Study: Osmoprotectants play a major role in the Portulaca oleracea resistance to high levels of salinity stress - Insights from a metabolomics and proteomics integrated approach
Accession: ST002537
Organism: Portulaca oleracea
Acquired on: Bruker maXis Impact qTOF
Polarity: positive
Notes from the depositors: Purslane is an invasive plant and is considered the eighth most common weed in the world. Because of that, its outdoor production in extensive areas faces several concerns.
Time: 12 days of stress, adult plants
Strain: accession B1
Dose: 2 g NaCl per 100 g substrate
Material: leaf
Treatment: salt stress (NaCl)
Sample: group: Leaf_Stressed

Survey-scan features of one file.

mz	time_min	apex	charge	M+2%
430.910	4.38	1.1e3	-	-
751.534	4.38	7.3e2	-	-
766.535	4.39	1.1e3	-	-
897.645	4.39	7.4e2	-	-
406.328	4.40	1.1e3	-	-
803.590	4.40	8.2e2	-	-
642.467	4.40	7.7e2	-	-
868.118	4.41	1.1e3	-	-
345.135	4.41	9.2e2	-	-
295.299	4.41	8.4e2	-	-
354.283	4.41	1.1e3	-	-
681.493	4.41	1.1e3	-	-
797.577	4.41	9.9e2	-	-
894.649	4.41	8.1e2	-	-
959.965	4.42	1.1e3	-	-
758.883	4.42	9.9e2	-	-
1042.243	4.42	9.7e2	-	-
490.859	4.43	1.2e3	-	-
955.686	4.43	8.4e2	-	-
654.330	4.43	7.7e2	-	-
339.343	4.44	1.2e3	-	-
810.585	4.44	1.1e3	-	-
661.812	4.45	1.1e3	-	-
716.593	4.45	8.0e2	-	-
446.371	4.46	1.3e3	-	-
739.867	4.46	9.4e2	-	-
295.919	4.47	9.6e2	-	-
720.522	4.47	9.3e2	-	-
359.316	4.47	8.9e2	-	-
308.194	4.47	8.4e2	-	-
681.829	4.47	8.2e2	-	-
549.408	4.47	7.7e2	-	-
739.202	4.48	1.5e3	-	-
876.567	4.48	1.2e3	-	-
623.029	4.48	7.7e2	-	-
453.783	4.49	1.1e3	-	-
745.586	4.49	7.8e2	-	-
493.421	4.49	7.2e2	-	-
662.147	4.49	7.2e2	-	-
748.583	4.50	1.2e3	-	-
515.348	4.51	9.9e2	-	-
824.553	4.51	9.4e2	-	-
751.535	4.51	9.2e2	-	-
722.512	4.51	8.6e2	-	-
378.900	4.51	7.3e2	-	-
810.076	4.51	9.9e2	-	-
926.162	4.51	8.8e2	-	-
831.672	4.51	7.2e2	-	-
306.893	4.52	9.2e2	-	-
868.622	4.52	9.0e2	-	-
354.285	4.53	8.6e2	-	-
300.896	4.54	1.1e3	-	-
512.480	4.54	1.1e3	-	-
759.565	4.55	8.9e2	-	-
1013.726	4.55	8.8e2	-	-
315.156	4.55	8.6e2	-	-
778.564	4.56	9.2e2	-	-
983.701	4.56	1.2e3	-	-
509.849	4.56	1.2e3	-	-
477.445	4.56	1.0e3	-	-
494.469	4.56	9.1e2	-	-
723.014	4.56	7.6e2	-	-
1343.925	4.56	7.4e2	-	-
1070.760	4.57	1.3e3	-	-
874.635	4.57	9.4e2	3	-
909.533	4.58	9.9e2	-	-
853.651	4.58	9.8e2	-	-
377.326	4.58	9.0e2	-	-
777.894	4.59	1.2e3	-	-
781.056	4.59	1.1e3	-	-
492.838	4.59	7.6e2	-	-
822.556	4.60	1.2e3	-	-
830.670	4.60	1.1e3	-	-
331.923	4.61	8.8e2	-	-
797.913	4.61	7.5e2	-	-
550.628	4.62	9.3e2	-	-
812.613	4.63	1.1e3	-	-
867.617	4.63	1.0e3	2	-
984.704	4.63	8.5e2	-	-
393.295	4.64	1.3e3	-	-
461.361	4.64	8.5e2	-	-
838.597	4.65	1.2e3	-	-
406.328	4.65	1.0e3	-	-
397.270	4.65	7.8e2	-	-
684.200	4.65	7.6e2	-	-
816.589	4.66	9.5e2	-	-
295.921	4.66	8.3e2	-	-
377.327	4.66	7.6e2	-	-
313.273	4.66	1.2e3	-	-
897.140	4.67	1.1e3	-	-
894.650	4.67	8.9e2	-	-
720.524	4.67	7.6e2	-	-
378.900	4.68	9.0e2	-	-
315.155	4.68	8.8e2	-	-
433.330	4.68	7.7e2	-	-
300.929	4.68	7.5e2	-	-
591.497	4.69	1.1e3	-	-
810.079	4.69	1.0e3	-	-
483.342	4.70	1.0e3	-	-
642.802	4.70	8.3e2	-	-
